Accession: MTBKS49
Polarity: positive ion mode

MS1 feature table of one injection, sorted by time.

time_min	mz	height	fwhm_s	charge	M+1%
14.98	184.983	6.5e1	39	-	-
14.98	265.252	4.9e1	4	-	-
14.98	507.178	4.4e1	11	-	-
14.98	417.295	2.9e1	4	-	-
14.98	245.222	2.4e1	7	-	-
14.98	620.580	4.3e1	3	-	-
14.98	673.270	4.0e1	4	-	-
14.98	692.257	3.1e1	3	-	-
14.99	621.004	9.8e1	3	-	-
14.99	694.288	6.2e1	3	-	-
14.99	626.275	5.4e1	4	-	-
14.99	749.469	3.9e1	3	-	-
14.99	595.463	3.3e1	18	-	-
14.99	339.273	3.0e1	5	-	-
14.99	702.248	2.6e1	3	-	-
14.99	1091.509	2.3e1	5	-	-
14.99	494.305	2.3e1	7	-	-
15.00	708.254	5.4e1	7	-	-
15.00	336.324	2.4e1	5	-	-
15.01	656.268	8.2e1	9	-	-
15.01	719.249	7.0e1	9	-	-
15.01	619.253	6.4e1	5	-	-
15.01	691.236	6.2e1	6	-	-
15.01	726.268	5.9e1	3	-	-
15.01	385.338	5.4e1	10	-	-
15.01	1258.531	5.0e1	6	1	49
15.01	611.462	4.8e1	5	-	-
15.01	755.450	3.1e1	7	-	-
15.01	975.548	3.0e1	4	-	-
15.01	646.251	2.5e1	7	-	-
15.01	146.978	2.4e1	7	-	-
15.02	625.066	1.0e2	7	-	-
15.02	676.184	9.7e1	8	-	-
15.02	615.397	5.5e1	6	-	-
15.02	721.258	5.4e1	7	-	-
15.02	732.562	5.4e1	7	-	-
15.02	715.229	4.6e1	4	-	-
15.02	758.548	4.4e1	5	-	-
15.02	700.249	3.4e1	3	-	-
15.02	641.272	3.2e1	4	-	-
15.03	652.245	9.2e1	6	-	-
15.03	651.238	8.2e1	9	-	-
15.03	625.761	6.3e1	6	-	-
15.03	701.245	5.9e1	6	-	-
15.03	284.285	4.9e1	5	-	-
15.03	668.237	4.3e1	6	-	-
15.03	683.237	4.1e1	4	-	-
15.03	607.098	2.6e1	5	-	-
15.03	188.959	2.3e1	8	-	-
15.04	679.183	1.0e2	7	1	45
15.04	599.405	5.5e1	11	-	-
15.04	710.257	3.8e1	6	-	-
15.04	583.430	3.5e1	5	-	-
15.04	314.270	9.1e1	4	-	-
15.04	704.253	6.0e1	7	-	-
15.04	101.008	6.0e1	41	-	-
15.04	108.514	2.5e1	6	-	-
15.05	657.259	5.2e1	6	-	-
15.05	705.270	4.9e1	6	-	-
15.05	1279.481	4.4e1	8	-	-
15.06	694.281	6.6e1	3	-	-
15.06	735.239	2.9e1	7	-	-
15.06	101.965	2.9e1	36	-	-
15.06	142.988	2.5e1	2	-	-
15.07	505.182	9.1e1	24	-	-
15.07	627.278	6.9e1	3	-	-
15.07	656.276	6.8e1	4	-	-
15.07	177.052	6.6e1	21	-	-
15.07	673.257	4.8e1	5	-	-
15.07	332.287	3.8e1	4	-	-
15.07	140.996	3.8e1	8	-	-
15.07	779.538	3.3e1	4	-	-
15.07	835.445	2.4e1	3	-	-
15.07	658.247	2.3e1	9	-	-
15.07	1266.529	2.3e1	4	-	-
15.08	138.978	8.4e1	43	-	-
15.08	239.234	7.5e1	10	-	-
15.08	684.206	4.0e1	5	-	-
15.08	359.231	3.6e1	8	-	-
15.08	433.276	3.5e1	6	-	-
15.08	229.140	3.4e1	10	-	-
15.08	742.259	2.6e1	3	-	-
15.08	697.261	2.5e1	3	-	-
15.09	605.109	3.3e1	5	1	45
15.09	645.262	9.5e1	3	-	-
15.09	223.984	3.2e1	10	-	-
15.09	186.979	3.0e1	11	-	-
15.09	725.456	2.4e1	7	-	-
15.09	975.559	2.3e1	7	-	-
15.10	140.987	5.2e1	5	-	-
15.10	245.875	4.4e1	6	-	-
15.10	141.982	2.7e1	11	-	-
15.10	618.420	2.7e1	7	-	-
15.12	615.402	4.5e1	3	-	-
15.12	649.407	2.9e1	8	-	-
15.12	113.015	2.6e1	11	-	-
15.12	426.202	2.5e1	5	-	-
15.13	189.998	1.0e2	10	-	-
15.13	314.270	9.4e1	4	-	-
15.13	467.232	7.3e1	8	-	-
